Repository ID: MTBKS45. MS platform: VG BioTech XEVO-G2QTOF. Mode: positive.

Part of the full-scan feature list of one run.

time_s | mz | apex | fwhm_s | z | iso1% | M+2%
436 | 184.985 | 4.5e2 | 3 | - | - | -
436 | 139.988 | 3.1e2 | 2 | - | - | -
436 | 156.966 | 2.7e2 | 1 | - | - | -
437 | 169.974 | 2.9e2 | 1 | - | - | -
437 | 141.958 | 6.2e2 | 1 | - | - | -
437 | 184.989 | 4.1e2 | 2 | - | - | -
437 | 159.968 | 2.7e2 | 1 | - | - | -
437 | 110.520 | 3.2e2 | 0 | - | - | -
437 | 130.971 | 3.2e2 | 1 | - | - | -
437 | 158.002 | 4.9e2 | 1 | - | - | -
437 | 158.029 | 3.4e2 | 1 | 1 | 18 | -
438 | 159.965 | 3.5e2 | 4 | - | - | -
438 | 171.149 | 3.2e2 | 1 | - | - | -
438 | 158.005 | 4.5e2 | 1 | - | - | -
438 | 199.988 | 4.3e2 | 1 | - | - | -
438 | 128.951 | 3.9e2 | 4 | - | - | -
438 | 156.967 | 2.7e2 | 3 | - | - | -
439 | 317.053 | 2.8e2 | 1 | - | - | -
439 | 110.521 | 4.1e2 | 0 | - | - | -
439 | 141.000 | 5.0e2 | 3 | - | - | -
439 | 128.949 | 3.1e2 | 1 | - | - | -
440 | 158.027 | 5.8e2 | 3 | - | - | -
440 | 110.520 | 3.4e2 | 1 | - | - | -
440 | 137.989 | 2.7e2 | 1 | - | - | -
441 | 159.962 | 2.8e2 | 1 | - | - | -
441 | 113.964 | 4.8e2 | 1 | - | - | -
441 | 249.204 | 2.9e2 | 1 | - | - | -
441 | 128.951 | 5.2e2 | 1 | - | - | -
442 | 154.990 | 5.5e2 | 4 | - | - | -
442 | 171.994 | 3.0e2 | 1 | - | - | -
442 | 199.988 | 3.5e2 | 7 | - | - | -
442 | 184.986 | 6.1e2 | 1 | - | - | -
442 | 113.966 | 3.0e2 | 1 | - | - | -
443 | 111.521 | 4.6e2 | 1 | - | - | -
443 | 156.968 | 3.1e2 | 2 | - | - | -
443 | 140.997 | 3.1e2 | 1 | - | - | -
443 | 186.981 | 3.2e2 | 2 | - | - | -
443 | 171.993 | 4.8e2 | 2 | - | - | -
444 | 141.958 | 5.6e2 | 4 | - | - | -
444 | 113.963 | 3.8e2 | 2 | - | - | -
444 | 109.021 | 3.2e2 | 1 | - | - | -
444 | 171.997 | 2.9e2 | 1 | - | - | -
444 | 139.988 | 3.0e2 | 2 | - | - | -
445 | 186.983 | 3.1e2 | 1 | - | - | -
445 | 110.521 | 3.8e2 | 1 | - | - | -
445 | 113.016 | 3.2e2 | 1 | - | - | -
445 | 137.988 | 3.0e2 | 2 | - | - | -
445 | 156.965 | 2.8e2 | 2 | - | - | -
446 | 154.988 | 3.1e2 | 1 | - | - | -
446 | 158.004 | 3.6e2 | 2 | - | - | -
446 | 169.977 | 4.2e2 | 1 | - | - | -
446 | 112.522 | 3.0e2 | 1 | - | - | -
446 | 139.989 | 3.3e2 | 1 | - | - | -
446 | 113.018 | 3.2e2 | 1 | - | - | -
447 | 171.149 | 3.1e2 | 1 | - | - | -
447 | 288.291 | 3.0e2 | 2 | - | - | -
447 | 199.988 | 2.9e2 | 1 | - | - | -
447 | 214.092 | 2.9e2 | 1 | - | - | -
447 | 130.008 | 2.7e2 | 3 | - | - | -
448 | 111.523 | 5.8e2 | 1 | - | - | -
448 | 169.977 | 4.0e2 | 0 | - | - | -
449 | 199.988 | 5.0e2 | 5 | - | - | -
449 | 128.948 | 3.4e2 | 2 | - | - | -
449 | 171.994 | 2.8e2 | 1 | - | - | -
450 | 137.987 | 3.0e2 | 1 | - | - | -
451 | 169.980 | 2.8e2 | 1 | - | - | -
451 | 113.964 | 3.6e2 | 1 | 1 | 12 | -
451 | 159.965 | 3.2e2 | 3 | - | - | -
451 | 113.016 | 2.7e2 | 1 | - | - | -
451 | 182.986 | 6.3e2 | 5 | - | - | -
451 | 112.519 | 3.6e2 | 1 | - | - | -
451 | 171.994 | 4.2e2 | 3 | - | - | -
452 | 184.988 | 5.2e2 | 1 | - | - | -
452 | 154.991 | 3.8e2 | 4 | - | - | -
452 | 141.961 | 5.2e2 | 1 | - | - | -
452 | 110.522 | 3.1e2 | 1 | - | - | -
453 | 158.003 | 3.8e2 | 2 | - | - | -
453 | 113.963 | 3.5e2 | 1 | - | - | -
453 | 169.976 | 3.6e2 | 2 | - | - | -
454 | 128.951 | 3.8e2 | 4 | - | - | -
454 | 113.017 | 3.3e2 | 1 | - | - | -
454 | 169.980 | 2.8e2 | 2 | - | - | -
454 | 171.149 | 2.8e2 | 2 | - | - | -
454 | 137.985 | 2.8e2 | 1 | - | - | -
454 | 214.251 | 2.8e2 | 1 | - | - | -
454 | 159.968 | 2.7e2 | 1 | - | - | -
455 | 113.019 | 3.2e2 | 1 | - | - | -
455 | 110.523 | 3.0e2 | 1 | - | - | -
455 | 137.987 | 3.8e2 | 2 | - | - | -
456 | 199.987 | 5.1e2 | 1 | - | - | -
456 | 158.000 | 3.0e2 | 1 | - | - | -
456 | 184.989 | 3.4e2 | 1 | - | - | -
457 | 112.520 | 3.3e2 | 1 | - | - | -
457 | 111.521 | 4.4e2 | 2 | - | - | -
457 | 169.978 | 3.6e2 | 3 | - | - | -
457 | 171.150 | 2.9e2 | 1 | - | - | -
458 | 110.520 | 3.4e2 | 3 | - | - | -
458 | 110.521 | 4.3e2 | 1 | - | - | -
458 | 112.519 | 3.1e2 | 1 | - | - | -
459 | 113.965 | 4.9e2 | 2 | - | - | -
